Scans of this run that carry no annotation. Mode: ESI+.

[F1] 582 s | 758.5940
• 184.074/100
• 185.077/6
• 281.050/7
• 282.053/2
• 355.070/3
• 429.087/3
• 503.108/3
• 504.107/2

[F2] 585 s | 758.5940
• 184.074/100
• 185.077/7
• 281.051/7
• 282.052/3
• 341.017/2
• 355.069/3
• 429.090/4
• 503.109/5
• 504.108/3
• 505.110/2

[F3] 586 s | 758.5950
• 184.074/100
• 185.076/5
• 281.051/8
• 282.054/3
• 355.070/3
• 429.087/3
• 430.091/2
• 503.109/6
• 504.109/2

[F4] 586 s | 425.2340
• 281.138/4
• 301.138/3
• 315.118/3
• 343.129/4
• 365.194/30
• 366.198/6
• 383.232/4
• 385.179/100
• 386.182/19
• 387.176/6

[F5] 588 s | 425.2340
• 281.138/6
• 343.131/6
• 365.193/31
• 366.201/6
• 369.155/3
• 383.198/2
• 383.237/14
• 384.241/7
• 385.179/100
• 385.243/3
• 386.182/19
• 387.180/5

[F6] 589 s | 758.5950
• 184.074/100
• 185.078/6
• 281.052/7
• 341.021/2
• 355.069/3
• 383.238/4
• 429.089/4
• 503.106/5
• 504.106/2

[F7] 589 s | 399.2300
• 57.069/22
• 156.139/100
• 199.076/27
• 243.071/41
• 283.262/20
• 296.293/29
• 299.161/21
• 300.142/24
• 357.146/34
• 358.150/24

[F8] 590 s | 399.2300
• 57.070/22
• 156.140/100
• 199.074/53
• 243.075/33
• 283.265/32
• 296.295/36
• 299.161/20
• 311.295/23
• 357.146/37

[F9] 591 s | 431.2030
• 71.086/12
• 85.102/20
• 149.023/17
• 156.138/57
• 210.092/39
• 211.099/19
• 243.073/100
• 244.079/76
• 311.292/20
• 332.115/25
• 355.279/24
• 367.240/66
• 368.246/21
• 393.294/13

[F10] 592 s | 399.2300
• 57.071/19
• 101.098/18
• 129.018/22
• 139.003/19
• 156.139/42
• 157.016/15
• 185.081/60
• 199.074/67
• 243.074/30
• 259.154/13
• 283.263/52
• 296.295/100
• 297.300/20
• 299.163/46
• 311.294/30
• 357.147/69
• 358.149/32
• 359.215/26

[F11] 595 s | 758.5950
• 184.074/100
• 185.077/7
• 221.084/3
• 281.051/12
• 282.053/3
• 283.049/2
• 341.015/2
• 355.070/3
• 415.037/2
• 429.088/6
• 430.090/2
• 503.107/7
• 504.108/3
• 505.107/2

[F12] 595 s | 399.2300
• 83.086/23
• 101.098/15
• 129.018/29
• 143.011/11
• 156.139/27
• 157.013/15
• 171.136/14
• 185.080/49
• 199.072/74
• 243.071/14
• 283.263/100
• 296.293/65
• 297.299/16
• 299.161/40
• 300.147/11
• 311.295/43
• 312.300/10
• 357.147/96
• 358.152/35
• 359.147/16
• 359.213/34
• 361.242/17

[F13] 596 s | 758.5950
• 184.074/100
• 185.077/6
• 221.084/2
• 281.051/11
• 282.051/3
• 341.016/2
• 355.070/4
• 429.089/5
• 503.106/6
• 504.107/3
• 505.106/2

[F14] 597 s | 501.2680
• 281.054/63
• 354.855/24
• 415.279/45
• 417.128/29
• 459.272/25
• 460.310/24
• 461.185/56
• 461.251/34
• 461.319/38
• 461.374/48
• 462.325/27
• 463.186/100
• 463.211/28
• 463.283/38
• 463.359/33
• 469.355/30

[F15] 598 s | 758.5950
• 184.074/100
• 185.078/5
• 221.085/2
• 281.051/9
• 341.018/3
• 355.069/3
• 429.090/5
• 503.108/7
• 504.105/2
• 505.106/2

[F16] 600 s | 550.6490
• 239.240/19
• 313.185/100
• 371.163/31
• 385.176/70
• 386.175/20

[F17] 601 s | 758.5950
• 184.074/100
• 185.077/6
• 221.085/3
• 281.052/11
• 282.050/2
• 355.071/4
• 429.088/6
• 430.091/2
• 503.108/7
• 504.111/4
• 505.105/3

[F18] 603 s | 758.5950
• 184.074/100
• 185.078/7
• 221.085/3
• 281.053/15
• 282.054/3
• 283.051/2
• 341.017/3
• 355.072/3
• 415.037/2
• 429.089/6
• 430.089/2
• 503.107/6
• 504.108/4
• 505.106/3

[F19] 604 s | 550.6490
• 313.183/98
• 314.187/25
• 385.180/100

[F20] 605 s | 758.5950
• 184.074/100
• 185.077/6
• 221.084/4
• 281.052/15
• 282.052/5
• 341.017/3
• 355.070/4
• 415.036/3
• 429.090/8
• 430.090/3
• 431.089/3
• 503.107/8
• 504.109/4
• 505.109/3

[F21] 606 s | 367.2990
• 266.997/33
• 268.264/92
• 284.296/100
• 324.325/51
• 355.070/31

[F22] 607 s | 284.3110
• 88.076/100
• 102.092/69
• 116.106/27
• 240.233/44

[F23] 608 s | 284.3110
• 88.076/100
• 240.234/63

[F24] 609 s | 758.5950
• 184.074/100
• 185.076/5
• 221.084/4
• 281.051/17
• 282.052/6
• 283.048/3
• 295.102/2
• 341.019/4
• 355.069/5
• 415.034/4
• 429.088/8
• 430.088/2
• 431.090/3
• 503.108/10
• 504.107/6
• 505.106/4

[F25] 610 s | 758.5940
• 184.074/100
• 185.077/6
• 221.087/4
• 281.051/16
• 282.052/4
• 283.049/2
• 341.016/4
• 355.069/5
• 415.038/3
• 429.089/8
• 430.090/4
• 431.085/3
• 503.109/8
• 504.108/6
• 505.105/3

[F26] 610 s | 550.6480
• 133.086/19
• 313.182/100
• 385.180/69

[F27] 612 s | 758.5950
• 184.074/100
• 185.077/6
• 221.086/4
• 281.052/18
• 282.051/5
• 283.049/2
• 341.018/4
• 355.069/6
• 415.037/3
• 429.089/8
• 430.089/4
• 431.089/3
• 503.108/9
• 504.108/6
• 505.108/4

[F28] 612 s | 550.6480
• 133.087/22
• 313.181/100
• 371.164/24
• 385.180/43

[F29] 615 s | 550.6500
• 133.086/17
• 313.181/100
• 371.164/29
• 385.177/35

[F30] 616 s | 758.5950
• 184.074/100
• 185.076/7
• 221.084/7
• 281.051/25
• 282.052/6
• 283.047/4
• 295.104/2
• 341.016/6
• 342.018/3
• 355.071/7
• 356.072/3
• 415.039/4
• 416.035/2
• 429.088/11
• 430.089/5
• 431.087/3
• 503.107/14
• 504.108/6
• 505.105/5

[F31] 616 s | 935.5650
• 839.534/40
• 839.574/100
• 840.573/63
• 853.448/59

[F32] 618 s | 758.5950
• 184.074/100
• 185.077/8
• 221.085/6
• 281.051/27
• 282.051/7
• 283.049/5
• 295.105/2
• 341.018/5
• 355.072/8
• 356.072/2
• 415.036/5
• 416.037/2
• 429.089/14
• 430.090/5
• 431.083/4
• 503.108/17
• 504.109/9
• 505.108/6
• 663.465/2

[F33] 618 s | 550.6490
• 313.179/100
• 371.166/30
• 385.178/33

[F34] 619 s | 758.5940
• 184.074/100
• 185.078/7
• 221.084/7
• 281.052/28
• 282.051/7
• 283.048/3
• 295.103/3
• 341.017/6
• 355.071/6
• 356.071/3
• 415.038/5
• 429.091/14
• 430.088/6
• 431.089/5
• 503.108/17
• 504.109/8
• 505.106/5

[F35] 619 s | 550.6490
• 313.182/100
• 314.183/12
• 371.161/18
• 385.177/24

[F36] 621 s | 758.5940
• 147.068/2
• 184.074/100
• 185.076/6
• 221.084/7
• 281.051/27
• 282.051/6
• 283.048/4
• 295.102/3
• 341.018/6
• 342.013/2
• 355.070/8
• 356.071/3
• 357.063/2
• 415.038/5
• 416.038/2
• 429.088/14
• 430.089/6
• 431.091/3
• 503.108/15
• 504.107/8
• 505.108/6

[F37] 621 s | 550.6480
• 89.060/26
• 133.085/17
• 313.179/100
• 371.161/21
• 383.163/22
• 385.172/19
• 385.190/18
• 495.263/16

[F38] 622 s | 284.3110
• 240.233/100

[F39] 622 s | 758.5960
• 147.066/3
• 184.074/100
• 185.077/6
• 221.084/9
• 281.051/31
• 282.053/9
• 283.051/4
• 295.103/3
• 341.017/8
• 343.018/2
• 355.071/10
• 356.070/3
• 357.067/2
• 415.035/7
• 429.090/17
• 430.091/8
• 431.085/6
• 503.108/20
• 504.106/9
• 505.107/8
• 506.102/3
• 719.331/2

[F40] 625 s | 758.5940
• 147.066/4
• 184.074/100
• 185.077/6
• 221.084/13
• 281.051/46
• 282.051/12
• 283.048/8
• 295.101/5
• 341.019/9
• 342.017/4
• 355.070/13
• 356.071/4
• 415.036/7
• 416.038/4
• 417.035/3
• 429.089/20
• 430.090/9
• 431.088/6
• 503.107/24
• 504.109/15
• 505.106/10
• 506.103/4

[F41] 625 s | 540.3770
• 107.966/12
• 133.087/15
• 358.144/13
• 371.164/100
• 372.161/18
• 373.124/15
• 456.138/22
• 496.307/11
• 496.833/23
• 497.334/56
• 499.370/10
• 501.415/12
• 503.423/18
• 503.462/31
• 523.424/9

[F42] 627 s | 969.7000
• 969.582/1
• 969.668/100
• 969.759/3

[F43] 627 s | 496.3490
• 371.163/100

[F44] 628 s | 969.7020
• 969.579/1
• 969.668/100
• 969.760/2

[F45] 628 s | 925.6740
• 925.540/1
• 925.641/100
• 925.732/3

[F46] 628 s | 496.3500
• 371.163/100
• 372.170/19
• 455.315/27
• 457.288/18
• 457.328/18

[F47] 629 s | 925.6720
• 925.547/1
• 925.642/100
• 925.734/3

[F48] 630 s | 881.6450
• 880.608/1
• 881.523/1
• 881.616/100
• 881.707/3

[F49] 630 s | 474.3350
• 307.109/22
• 363.172/100
• 364.176/20
• 419.232/28
• 420.239/8

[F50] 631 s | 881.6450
• 880.617/1
• 881.529/1
• 881.616/100
• 881.707/3

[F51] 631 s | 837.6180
• 837.504/1
• 837.590/100
• 837.676/3

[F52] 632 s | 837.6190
• 837.503/1
• 837.590/100
• 837.677/3

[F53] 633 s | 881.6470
• 795.569/100

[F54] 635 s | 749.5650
• 749.450/1
• 749.538/100
• 749.621/3

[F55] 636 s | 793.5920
• 792.565/1
• 793.478/1
• 793.565/100
• 793.646/3

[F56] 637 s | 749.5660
• 669.462/100

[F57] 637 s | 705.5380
• 663.451/100

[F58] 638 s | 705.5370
• 551.327/48
• 607.388/82
• 663.452/100
• 664.456/50

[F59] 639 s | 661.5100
• 495.264/20
• 551.328/63
• 552.332/22
• 607.390/100
• 608.393/45

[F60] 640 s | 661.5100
• 495.265/18
• 551.328/67
• 552.331/18
• 607.389/100
• 608.392/37

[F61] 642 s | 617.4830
• 616.453/1
• 616.558/1
• 617.460/100
• 617.533/3

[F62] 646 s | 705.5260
• 311.292/8
• 495.260/20
• 496.263/14
• 551.329/69
• 552.333/33
• 553.331/10
• 607.391/100
• 608.391/64
• 609.397/15
• 663.452/90
• 664.455/52
• 665.450/12
• 665.495/10
• 673.461/15
• 673.491/14
• 674.485/16

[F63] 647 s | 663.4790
• 311.295/2
• 407.365/2
• 495.265/17
• 496.270/6
• 551.329/66
• 552.333/25
• 553.332/6
• 607.392/100
• 608.395/41
• 609.400/9

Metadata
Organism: Camellia sinensis
This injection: material: green tea
Study: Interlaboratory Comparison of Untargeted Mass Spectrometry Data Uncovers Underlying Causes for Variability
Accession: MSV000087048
